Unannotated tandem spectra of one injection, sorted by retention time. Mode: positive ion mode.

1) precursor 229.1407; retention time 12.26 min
229.141 Th / 1000
119.972 Th / 126
190.906 Th / 89
198.103 Th / 84
187.099 Th / 81
131.975 Th / 75
154.045 Th / 75
217.241 Th / 75
159.089 Th / 73
145.951 Th / 70
153.136 Th / 61
186.065 Th / 59
163.965 Th / 56
168.133 Th / 56
108.041 Th / 53
186.989 Th / 50
188.116 Th / 50
118.965 Th / 47
170.080 Th / 47

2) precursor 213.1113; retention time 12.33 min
213.114 Th / 1000
130.086 Th / 780
97.102 Th / 172
145.920 Th / 155
170.187 Th / 155
173.099 Th / 147
83.088 Th / 134
130.061 Th / 103
125.091 Th / 86
210.132 Th / 60

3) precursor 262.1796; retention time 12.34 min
262.177 Th / 1000
161.086 Th / 118
80.948 Th / 106
171.110 Th / 104
190.062 Th / 95
154.982 Th / 90
189.098 Th / 84
222.104 Th / 78
206.202 Th / 73
147.081 Th / 64
181.078 Th / 64
206.112 Th / 56
247.084 Th / 56
243.122 Th / 53
149.060 Th / 42
229.172 Th / 42

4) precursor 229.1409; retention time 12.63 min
229.143 Th / 1000
142.989 Th / 117
147.072 Th / 114
165.967 Th / 107
161.020 Th / 91
163.965 Th / 74
186.217 Th / 67
168.073 Th / 64
119.971 Th / 60
186.979 Th / 60
146.855 Th / 47
196.094 Th / 47

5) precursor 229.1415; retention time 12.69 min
229.140 Th / 1000
211.120 Th / 214
137.099 Th / 135
210.125 Th / 124
120.979 Th / 105
214.133 Th / 101
90.973 Th / 94
188.107 Th / 79
181.959 Th / 75
119.976 Th / 67
187.057 Th / 67
151.174 Th / 52

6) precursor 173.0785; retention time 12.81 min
173.079 Th / 1000
149.942 Th / 97
131.082 Th / 91
101.067 Th / 68
132.080 Th / 62

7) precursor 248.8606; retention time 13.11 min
124.087 Th / 1000
247.172 Th / 410
80.947 Th / 183
125.091 Th / 181
206.140 Th / 153
189.114 Th / 127
193.107 Th / 74
189.052 Th / 64
165.103 Th / 61
191.040 Th / 61
191.132 Th / 61
207.123 Th / 61
230.163 Th / 61
147.990 Th / 56
136.003 Th / 53
148.092 Th / 53

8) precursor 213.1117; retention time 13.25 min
213.109 Th / 1000
130.085 Th / 910
170.192 Th / 212
100.932 Th / 112
132.065 Th / 104
131.086 Th / 101
85.065 Th / 86
113.087 Th / 50

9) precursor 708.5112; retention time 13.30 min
708.510 Th / 1000
663.449 Th / 829
439.206 Th / 810
495.263 Th / 792
607.391 Th / 503
551.332 Th / 332
664.456 Th / 326
383.140 Th / 301
608.383 Th / 257
496.261 Th / 194
704.980 Th / 171
552.334 Th / 128
307.111 Th / 112
704.476 Th / 109
327.075 Th / 101
451.224 Th / 101
665.445 Th / 101
184.074 Th / 93
671.432 Th / 80
705.430 Th / 76
251.041 Th / 74
384.131 Th / 69
705.481 Th / 69
363.240 Th / 67
169.056 Th / 65
440.206 Th / 63
118.972 Th / 61
243.985 Th / 61

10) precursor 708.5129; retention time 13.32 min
708.513 Th / 1000
663.454 Th / 616
495.267 Th / 575
439.204 Th / 530
607.396 Th / 454
551.329 Th / 430
608.398 Th / 249
664.460 Th / 242
496.277 Th / 191
383.146 Th / 182
327.081 Th / 170
440.210 Th / 117
665.463 Th / 100
705.957 Th / 92
552.327 Th / 69
706.448 Th / 61
704.975 Th / 53
384.149 Th / 52
497.277 Th / 51
663.374 Th / 51
705.441 Th / 51
495.390 Th / 49
363.173 Th / 47
495.214 Th / 43
335.230 Th / 42
189.012 Th / 41
163.914 Th / 40
553.346 Th / 40

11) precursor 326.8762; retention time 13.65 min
158.963 Th / 1000
135.003 Th / 460
90.979 Th / 454
325.287 Th / 276
267.057 Th / 207
184.984 Th / 195
263.882 Th / 190
264.904 Th / 184
206.901 Th / 178
198.027 Th / 172
210.880 Th / 172
262.885 Th / 172
287.081 Th / 167
80.947 Th / 155
185.212 Th / 155
190.025 Th / 155
184.112 Th / 149
206.225 Th / 138
208.918 Th / 138
267.016 Th / 138
324.246 Th / 138
138.062 Th / 132
253.164 Th / 109
268.054 Th / 109
279.235 Th / 109
240.853 Th / 103
279.902 Th / 103
325.177 Th / 98

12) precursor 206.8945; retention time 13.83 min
80.949 Th / 1000
148.093 Th / 116
149.095 Th / 112
124.089 Th / 105
122.056 Th / 93
183.977 Th / 78
147.087 Th / 70
125.066 Th / 62

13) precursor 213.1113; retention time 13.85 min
130.085 Th / 1000
153.162 Th / 233
131.090 Th / 214
111.085 Th / 164
153.129 Th / 122
97.102 Th / 99
129.047 Th / 95
195.131 Th / 88
170.113 Th / 84
173.097 Th / 76
201.790 Th / 53

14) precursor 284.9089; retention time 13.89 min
80.949 Th / 1000
283.281 Th / 388
217.047 Th / 264
283.150 Th / 224
256.878 Th / 179
266.973 Th / 154
168.036 Th / 134
225.219 Th / 134
242.253 Th / 124
90.978 Th / 119
225.090 Th / 119
239.146 Th / 109
242.283 Th / 109
259.996 Th / 104
261.902 Th / 104
135.006 Th / 99
230.870 Th / 99
241.110 Th / 99
251.904 Th / 99
82.941 Th / 95
217.008 Th / 90
238.885 Th / 90
228.890 Th / 85
150.932 Th / 75

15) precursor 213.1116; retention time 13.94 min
213.114 Th / 1000
130.085 Th / 612
97.099 Th / 114
131.092 Th / 97
129.042 Th / 91
88.965 Th / 80
155.176 Th / 80
145.035 Th / 72
172.098 Th / 72
170.115 Th / 69
170.195 Th / 69
131.050 Th / 64
172.073 Th / 61
195.086 Th / 61
194.051 Th / 42

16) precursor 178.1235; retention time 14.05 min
178.120 Th / 1000
112.915 Th / 97
136.097 Th / 89
138.908 Th / 85
119.053 Th / 74

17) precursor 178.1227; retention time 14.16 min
178.125 Th / 1000
119.050 Th / 148
97.079 Th / 120
137.105 Th / 102
159.967 Th / 83

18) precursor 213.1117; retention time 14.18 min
213.112 Th / 1000
130.084 Th / 269
172.960 Th / 53
211.091 Th / 50
83.085 Th / 47
170.186 Th / 47

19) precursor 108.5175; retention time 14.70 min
98.511 Th / 1000
108.516 Th / 444

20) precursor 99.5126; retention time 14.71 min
97.011 Th / 1000
88.005 Th / 890
96.012 Th / 391
98.008 Th / 264
78.043 Th / 137
89.003 Th / 120
87.006 Th / 97
74.937 Th / 67

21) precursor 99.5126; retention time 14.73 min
97.010 Th / 1000
88.004 Th / 371
87.005 Th / 300
96.010 Th / 163
98.008 Th / 118
78.998 Th / 59
83.871 Th / 50
91.007 Th / 43
92.954 Th / 38
87.955 Th / 34
79.994 Th / 33
90.947 Th / 28

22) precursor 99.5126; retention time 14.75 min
97.010 Th / 1000
87.005 Th / 753
88.005 Th / 541
96.009 Th / 436
98.008 Th / 195
77.999 Th / 128
78.996 Th / 71
90.947 Th / 61
89.004 Th / 48
86.974 Th / 46

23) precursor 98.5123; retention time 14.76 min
87.005 Th / 1000
96.010 Th / 718
97.010 Th / 370
88.006 Th / 281
78.998 Th / 126
86.006 Th / 111
84.946 Th / 61
77.999 Th / 53
93.002 Th / 53
89.009 Th / 49
86.906 Th / 41
90.946 Th / 38

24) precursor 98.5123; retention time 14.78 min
87.004 Th / 1000
96.010 Th / 651
97.011 Th / 432
86.006 Th / 155
88.004 Th / 138
95.011 Th / 56
92.995 Th / 43
88.952 Th / 42
88.021 Th / 39
90.947 Th / 37
89.003 Th / 31
74.999 Th / 27
86.872 Th / 24
78.991 Th / 22

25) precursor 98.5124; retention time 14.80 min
87.004 Th / 1000
96.010 Th / 608
97.009 Th / 117
79.020 Th / 53
88.004 Th / 53
86.008 Th / 43
78.000 Th / 28
95.011 Th / 28
86.949 Th / 23
90.948 Th / 21

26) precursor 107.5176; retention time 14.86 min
93.020 Th / 1000
86.006 Th / 621
77.000 Th / 399
75.011 Th / 242
90.957 Th / 222
87.007 Th / 209
93.005 Th / 196
98.013 Th / 196
96.023 Th / 183
97.969 Th / 177
74.937 Th / 170
96.010 Th / 170
95.003 Th / 150
97.952 Th / 150
88.952 Th / 137
102.026 Th / 137
90.946 Th / 124
95.092 Th / 124
104.021 Th / 85

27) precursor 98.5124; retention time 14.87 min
96.010 Th / 1000
87.005 Th / 955
86.008 Th / 121
77.999 Th / 116
95.012 Th / 88
90.948 Th / 63
97.011 Th / 37
82.997 Th / 36
88.006 Th / 31
95.030 Th / 23

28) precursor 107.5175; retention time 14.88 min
93.021 Th / 1000
86.007 Th / 793
97.951 Th / 271
95.014 Th / 263
77.997 Th / 235
106.008 Th / 154
98.012 Th / 138
90.938 Th / 121
86.951 Th / 93
95.947 Th / 81

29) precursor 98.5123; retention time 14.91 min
87.005 Th / 1000
96.010 Th / 821
77.999 Th / 94
97.012 Th / 81
86.007 Th / 74
82.996 Th / 47
90.947 Th / 46
95.011 Th / 39
76.902 Th / 20

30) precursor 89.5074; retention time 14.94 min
87.005 Th / 1000
86.007 Th / 75
78.000 Th / 66
82.998 Th / 21

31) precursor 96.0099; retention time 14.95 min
87.004 Th / 1000
96.009 Th / 487
86.007 Th / 294
78.000 Th / 213
90.948 Th / 86
77.000 Th / 42
88.954 Th / 32
93.023 Th / 32
82.002 Th / 21
88.006 Th / 21

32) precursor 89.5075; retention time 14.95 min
87.005 Th / 1000
78.000 Th / 101
86.007 Th / 71
88.006 Th / 22

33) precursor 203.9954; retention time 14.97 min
178.976 Th / 1000
116.975 Th / 712
158.977 Th / 517
160.962 Th / 345
132.968 Th / 326
179.976 Th / 295
176.982 Th / 283
118.944 Th / 253
115.978 Th / 222
86.954 Th / 218
157.985 Th / 218
128.940 Th / 215
159.968 Th / 207
117.975 Th / 188
84.959 Th / 180
114.971 Th / 176
164.983 Th / 172
196.972 Th / 161
100.931 Th / 157
123.961 Th / 153
144.043 Th / 153
131.972 Th / 149
90.945 Th / 146
128.984 Th / 138
173.968 Th / 138
201.101 Th / 130
115.959 Th / 126
188.029 Th / 126

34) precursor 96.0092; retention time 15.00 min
87.005 Th / 1000
96.010 Th / 479
86.007 Th / 245
78.001 Th / 60
77.002 Th / 52
90.948 Th / 52
83.037 Th / 22

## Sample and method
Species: Mus musculus
Acquired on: Bruker impact HD (Q-TOF)
Study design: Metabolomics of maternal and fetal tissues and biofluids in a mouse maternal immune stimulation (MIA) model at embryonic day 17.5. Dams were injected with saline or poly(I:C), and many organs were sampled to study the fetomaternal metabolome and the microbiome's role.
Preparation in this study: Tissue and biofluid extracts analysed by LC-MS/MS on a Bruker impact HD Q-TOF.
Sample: time: embryonic day 17.5
Study: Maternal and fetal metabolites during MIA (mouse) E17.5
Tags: Microbiome, pregnancy, fetomaternal
